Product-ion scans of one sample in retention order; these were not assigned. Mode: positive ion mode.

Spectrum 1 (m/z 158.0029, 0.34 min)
(55.9350,7); (84.9599,100); (97.0078,18); (102.9704,17); (106.9921,33); (111.9685,15); (125.0027,63); (128.9509,11); (130.9823,9); (144.9978,8)

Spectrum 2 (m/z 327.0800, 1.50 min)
(95.0696,3); (98.9842,20); (134.0476,21); (135.9426,3); (149.0707,4); (184.2039,3); (247.1186,100); (248.1211,7); (273.1146,4); (327.0771,5)

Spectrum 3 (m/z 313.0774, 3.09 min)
(92.0496,25); (108.0445,47); (109.0478,22); (156.0115,50); (156.0770,100); (157.0152,42); (157.0809,49); (158.0070,38); (246.1066,26); (313.0776,72)

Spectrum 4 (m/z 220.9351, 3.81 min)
(57.0705,3); (58.0657,8); (59.0497,2); (87.0442,3); (90.9768,100); (119.0493,8); (165.0907,2); (174.9853,4); (178.1226,9); (198.0001,3)

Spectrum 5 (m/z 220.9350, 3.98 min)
(57.0704,3); (58.0658,3); (59.0497,2); (87.0441,4); (90.9768,100); (119.0494,6); (163.0395,2); (174.9852,6); (178.1232,6); (193.1599,3)

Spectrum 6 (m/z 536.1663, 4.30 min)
(64.9781,13); (73.0471,12); (91.0574,26); (149.0452,13); (167.0556,49); (239.0941,8); (281.0506,15); (299.0616,100); (300.0609,16); (344.9767,9)

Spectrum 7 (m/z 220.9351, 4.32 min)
(59.0497,3); (84.9600,2); (87.0442,4); (90.9767,100); (111.9688,3); (119.0492,7); (139.9629,3); (174.9855,4); (178.1228,7); (198.0003,2)

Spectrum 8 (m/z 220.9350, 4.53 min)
(57.0704,2); (58.0657,3); (87.0439,6); (90.9767,100); (119.0492,3); (139.9633,3); (161.0964,2); (174.9850,4); (178.1230,3); (193.1592,3)

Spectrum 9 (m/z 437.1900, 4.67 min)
(54.0502,5); (54.0530,6); (80.9481,5); (90.9765,7); (376.2581,12); (437.1937,100)

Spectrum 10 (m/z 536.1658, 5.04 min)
(73.0471,13); (91.0573,24); (120.9858,7); (149.0451,25); (166.1420,7); (167.0552,41); (281.0513,13); (299.0612,100); (300.0616,33); (469.9921,7)

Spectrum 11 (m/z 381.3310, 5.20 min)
(54.9670,3); (87.0443,8); (90.9768,6); (129.0478,23); (145.0427,19); (267.8916,5); (381.3303,100)

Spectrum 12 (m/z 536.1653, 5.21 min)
(91.0573,22); (103.1183,6); (149.0449,13); (167.0555,38); (281.0515,13); (282.2755,7); (299.0614,100); (300.0613,12); (344.9769,10); (402.7452,6)

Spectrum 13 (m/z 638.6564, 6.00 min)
(309.3260,32); (310.3091,100); (311.3129,20); (327.3369,24); (328.3411,2); (593.5973,15); (594.6025,6)

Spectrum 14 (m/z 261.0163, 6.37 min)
(52.9087,5); (107.0604,6); (152.9839,7); (153.1188,6); (170.9955,9); (176.0005,54); (194.0111,100); (238.0015,31); (244.1213,7); (245.0986,7)

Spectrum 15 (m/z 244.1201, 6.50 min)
(114.9564,49); (116.9517,28); (132.9669,22); (133.9749,18); (162.0655,14); (178.9598,100); (180.9551,67); (201.9762,19); (226.1799,16); (244.1207,70)

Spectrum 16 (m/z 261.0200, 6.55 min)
(66.9898,6); (107.0602,9); (170.9951,13); (176.0009,42); (194.0113,100); (201.1152,6); (217.0278,9); (219.9302,6); (238.0008,40); (244.1196,12)

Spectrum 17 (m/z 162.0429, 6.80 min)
(73.0287,6); (90.9768,18); (116.0705,4); (121.0162,74); (121.0761,4); (122.0001,4); (122.0714,13); (139.0268,76); (140.0821,4); (162.0429,100)

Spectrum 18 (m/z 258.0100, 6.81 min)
(87.9771,100); (90.9767,15); (104.0083,66); (105.0040,4); (107.0605,3); (147.0136,15); (148.0092,3); (155.9647,3); (190.0201,31); (241.0952,3)

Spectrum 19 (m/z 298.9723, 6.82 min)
(87.0443,4); (87.9770,20); (89.0597,12); (90.9768,47); (104.0082,11); (162.9980,100); (164.0011,5); (184.8889,14); (190.0197,10); (230.9850,8)

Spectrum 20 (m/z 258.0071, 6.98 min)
(80.9481,6); (87.9771,100); (90.9767,11); (104.0083,76); (105.0039,8); (120.9872,5); (147.0142,18); (148.0095,2); (155.9643,2); (190.0201,25)

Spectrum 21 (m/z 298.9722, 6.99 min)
(87.9773,10); (89.0599,4); (90.9768,39); (104.0084,8); (135.0029,4); (162.9979,100); (164.0016,4); (184.8892,13); (190.0196,6); (230.9858,8)

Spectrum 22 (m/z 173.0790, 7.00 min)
(59.0610,3); (60.0451,3); (90.9768,3); (113.0347,3); (113.0710,2); (130.0612,100); (131.0654,5); (131.0811,5); (133.0759,2); (173.0788,35)

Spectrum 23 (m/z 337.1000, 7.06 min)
(64.9779,24); (90.9767,100); (132.9875,7); (138.0978,4); (152.9474,4); (158.9643,54); (213.1130,4); (226.9519,43); (296.1505,6); (337.1036,52)

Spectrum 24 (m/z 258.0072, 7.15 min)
(80.9480,12); (87.9771,100); (90.9766,15); (104.0084,86); (105.0037,10); (120.9874,6); (147.0143,19); (148.0094,5); (155.9644,4); (190.0201,25)

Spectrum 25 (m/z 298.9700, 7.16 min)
(87.9773,9); (89.0598,3); (90.9767,42); (104.0084,7); (135.0027,4); (162.9980,100); (164.0014,5); (184.8892,13); (190.0201,5); (230.9858,9)

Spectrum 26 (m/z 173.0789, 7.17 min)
(59.0608,4); (60.0450,2); (85.0763,3); (90.9768,3); (101.0709,2); (113.0711,3); (130.0612,100); (131.0657,5); (131.0815,7); (173.0788,35)

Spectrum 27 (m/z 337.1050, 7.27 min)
(64.9779,14); (90.9768,100); (132.9877,5); (133.9830,4); (158.9641,62); (184.8891,3); (226.9521,30); (254.1391,2); (296.1487,4); (337.1048,32)

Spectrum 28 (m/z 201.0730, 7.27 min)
(90.9767,100); (161.0690,3); (201.0735,13)

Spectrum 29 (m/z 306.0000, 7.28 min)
(62.9822,3); (64.9779,11); (90.9768,34); (101.0709,7); (170.0302,100); (170.9638,4); (171.0343,3); (268.3331,2)

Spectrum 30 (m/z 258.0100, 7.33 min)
(80.9481,12); (87.9771,100); (90.9766,15); (104.0083,81); (105.0037,9); (120.9873,4); (122.9828,4); (147.0141,13); (148.0095,4); (190.0201,27)

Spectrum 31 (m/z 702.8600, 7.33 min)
(64.9779,3); (90.9766,48); (158.9641,56); (162.9973,3); (197.2538,3); (226.9518,100); (227.9549,3); (362.9268,16); (446.4854,3); (652.2197,3)

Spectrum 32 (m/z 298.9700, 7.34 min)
(87.9771,8); (89.0599,2); (90.9767,37); (104.0084,5); (135.0028,5); (162.9979,100); (164.0018,5); (184.8890,12); (190.0196,4); (230.9851,10)

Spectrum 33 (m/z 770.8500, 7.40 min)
(69.9933,4); (90.9767,55); (97.0852,4); (158.8369,4); (158.9641,51); (226.9513,100); (294.9396,5); (362.9288,6); (368.7918,6); (427.1502,6)

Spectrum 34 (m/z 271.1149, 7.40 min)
(90.9768,9); (124.0870,5); (133.9823,5); (135.0029,47); (148.0869,9); (162.9981,40); (184.8894,5); (230.1403,39); (231.1241,15); (271.1153,100)

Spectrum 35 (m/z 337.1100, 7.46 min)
(64.9779,16); (90.9768,100); (132.9875,4); (151.0969,3); (158.9642,59); (184.8892,5); (213.1128,3); (226.9514,33); (272.2096,2); (296.1494,4)

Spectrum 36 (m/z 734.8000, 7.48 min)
(90.9766,44); (139.1358,4); (158.9644,46); (226.9518,100); (313.9782,6); (408.2749,5); (497.3037,5); (505.1149,5); (508.6990,5); (611.4059,4)

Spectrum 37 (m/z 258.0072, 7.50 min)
(62.9823,2); (80.9480,7); (87.9771,100); (90.9766,11); (104.0084,78); (105.0037,8); (120.9873,5); (147.0142,17); (148.0095,3); (190.0199,25)

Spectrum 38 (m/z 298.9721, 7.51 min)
(87.9772,10); (90.9768,35); (95.0104,2); (104.0084,5); (135.0029,3); (162.9980,100); (164.0018,6); (184.8893,13); (190.0196,4); (230.9858,8)

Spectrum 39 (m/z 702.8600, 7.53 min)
(64.9778,2); (90.9768,42); (158.9644,59); (162.9978,2); (226.9519,100); (227.9548,4); (362.9289,10); (404.0816,2); (477.1284,2); (588.4596,2)

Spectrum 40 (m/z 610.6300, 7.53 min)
(91.0575,16); (170.0305,15); (281.2958,25); (282.2783,100); (299.3059,26); (309.3255,30); (310.3091,83); (311.3133,19); (327.3383,20); (565.5703,34)

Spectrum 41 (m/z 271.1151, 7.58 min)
(90.9765,10); (124.0868,8); (135.0029,43); (148.0870,6); (162.9977,36); (184.8884,7); (225.1091,7); (230.1400,46); (231.1239,20); (271.1152,100)

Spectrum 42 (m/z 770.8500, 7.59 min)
(64.9776,4); (90.9768,42); (158.9643,43); (226.9519,100); (237.0234,4); (318.8334,4); (362.9270,17); (381.4495,4); (484.1177,5); (629.6065,4)

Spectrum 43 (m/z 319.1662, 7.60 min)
(64.9779,11); (80.9482,4); (82.9450,21); (90.9768,12); (112.8460,3); (184.8888,6); (319.1665,100)

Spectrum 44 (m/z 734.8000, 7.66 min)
(64.9778,3); (90.9767,47); (158.9643,68); (170.0310,3); (226.9518,100); (261.1830,2); (294.9367,3); (362.9272,10); (610.8798,3); (721.3680,3)

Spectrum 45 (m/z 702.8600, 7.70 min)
(90.9767,51); (158.9643,53); (226.9518,100); (227.9552,3); (294.9386,4); (362.9266,14); (430.9148,3)

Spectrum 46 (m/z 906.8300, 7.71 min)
(90.9767,35); (158.9643,43); (226.9517,100); (227.9552,3); (294.9381,2); (362.9263,16); (430.9143,12)

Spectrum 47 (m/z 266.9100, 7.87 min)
(84.9599,22); (192.9113,18); (202.8954,33); (220.8837,30); (220.9064,100); (221.9062,13); (225.8893,13); (238.9162,17); (243.8988,23); (244.8856,19)

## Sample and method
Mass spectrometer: Q Exactive
Preparation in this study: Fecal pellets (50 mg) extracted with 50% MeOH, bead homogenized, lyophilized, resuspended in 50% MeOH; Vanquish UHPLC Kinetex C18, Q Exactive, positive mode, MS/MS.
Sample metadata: material: water; run type: medium control
Data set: ONR RatStudy
